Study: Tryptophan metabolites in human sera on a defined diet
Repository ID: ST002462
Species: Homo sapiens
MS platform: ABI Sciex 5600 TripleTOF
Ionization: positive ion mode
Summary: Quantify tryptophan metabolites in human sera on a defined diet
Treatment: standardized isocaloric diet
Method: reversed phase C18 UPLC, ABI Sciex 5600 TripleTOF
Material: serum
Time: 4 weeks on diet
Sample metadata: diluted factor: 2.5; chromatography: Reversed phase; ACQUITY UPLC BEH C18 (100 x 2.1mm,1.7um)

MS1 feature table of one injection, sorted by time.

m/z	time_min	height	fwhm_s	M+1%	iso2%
443.391	17.33	1.3e2	9	-	-
68.016	17.37	6.9e2	51	-	-
461.379	17.37	1.6e2	14	-	-
411.359	17.40	2.5e2	12	-	-
368.383	17.40	2.2e2	23	-	-
226.240	17.44	2.4e2	14	-	-
285.165	17.44	2.2e2	14	-	-
184.188	17.44	1.9e2	14	-	-
212.223	17.44	1.9e2	14	-	-
198.206	17.44	1.9e2	11	-	-
181.177	17.44	7.4e1	39	-	-
128.118	17.44	7.3e1	11	-	-
97.072	17.44	4.2e1	28	-	-
135.129	17.48	1.9e2	14	-	-
163.164	17.48	1.5e2	18	-	-
495.387	17.52	6.4e2	11	-	-
270.308	17.52	4.7e2	12	-	-
248.269	17.52	2.9e2	18	-	-
149.147	17.52	2.5e2	14	-	-
441.349	17.52	2.3e2	25	-	-
455.391	17.52	2.2e2	21	-	-
292.295	17.52	2.1e2	9	-	-
409.343	17.52	1.9e2	11	-	-
357.188	17.52	1.8e2	67	-	-
109.110	17.52	1.7e2	12	-	-
473.400	17.52	1.6e2	21	-	-
189.181	17.52	1.1e2	23	-	-
351.332	17.52	1.1e2	18	-	-
167.159	17.52	9.3e1	18	-	-
449.413	17.56	5.5e2	11	-	-
219.234	17.56	5.4e2	9	-	-
401.389	17.56	4.5e2	11	25	-
451.431	17.56	2.4e2	18	-	-
475.395	17.56	1.1e2	21	-	-
336.365	17.60	5.3e2	16	-	-
394.337	17.60	3.4e2	11	-	-
214.202	17.60	2.1e2	14	-	-
433.420	17.60	1.5e2	21	-	-
199.190	17.60	1.1e2	16	-	-
417.421	17.60	7.3e1	11	-	-
108.090	17.67	4.6e2	14	-	-
124.098	17.67	4.4e2	14	-	-
433.381	17.67	3.2e2	9	-	-
478.386	17.67	3.0e2	44	-	-
173.096	17.67	2.0e2	51	-	-
339.218	17.67	1.5e2	14	-	-
393.376	17.67	1.4e2	41	-	-
398.810	17.67	1.3e2	14	-	-
416.324	17.67	1.3e2	16	-	-
463.477	17.67	1.2e2	14	-	-
136.074	17.67	1.2e2	11	-	-
226.204	17.67	1.1e2	30	-	-
311.185	17.67	8.5e1	32	-	-
271.294	17.67	7.3e1	11	-	-
404.362	17.67	7.1e1	18	-	-
165.106	17.67	6.1e1	37	-	-
123.091	17.67	4.5e1	30	-	-
331.322	17.71	4.7e2	11	-	-
445.423	17.71	2.0e2	14	-	-
195.122	17.71	1.9e2	14	-	-
351.292	17.71	1.7e2	16	-	-
461.376	17.71	1.6e2	18	-	-
349.324	17.71	1.5e2	16	-	-
239.262	17.71	1.4e2	18	-	-
367.342	17.71	1.3e2	16	-	-
241.278	17.71	9.4e1	80	-	-
336.166	17.71	9.3e1	30	-	-
370.350	17.71	8.2e1	39	-	-
404.837	17.71	8.1e1	16	-	-
315.209	17.71	6.3e1	16	-	-
297.274	17.71	6.0e1	44	-	-
429.370	17.75	7.3e2	11	-	-
160.633	17.75	3.0e2	25	-	-
405.378	17.75	1.0e2	53	-	-
94.072	17.75	7.1e1	53	-	-
413.831	17.75	7.0e1	16	-	-
84.051	17.75	4.8e1	16	-	-
366.275	17.79	1.4e2	18	-	-
442.353	17.79	1.1e2	23	-	-
403.363	17.79	9.9e1	53	-	-
421.373	17.79	9.2e1	16	-	-
170.170	17.79	8.4e1	16	-	-
351.221	17.79	7.0e1	12	-	-
487.405	17.83	1.6e2	16	-	-
443.385	17.83	1.0e2	32	-	-
412.318	17.83	8.5e1	28	-	-
376.362	17.86	6.6e2	9	-	-
354.377	17.86	5.6e2	9	-	-
479.389	17.86	1.6e2	18	-	-
212.223	17.86	1.2e2	16	-	-
283.792	17.86	1.0e2	12	-	-
417.330	17.86	8.5e1	16	-	-
278.240	17.86	8.5e1	30	-	-
394.345	17.86	7.7e1	21	-	-
283.169	17.90	6.6e2	14	-	-
270.309	17.90	4.2e2	14	-	-
491.431	17.90	3.0e2	25	-	-
436.394	17.90	2.8e2	25	-	-
427.297	17.90	2.7e2	32	-	-
493.451	17.90	1.9e2	32	-	-
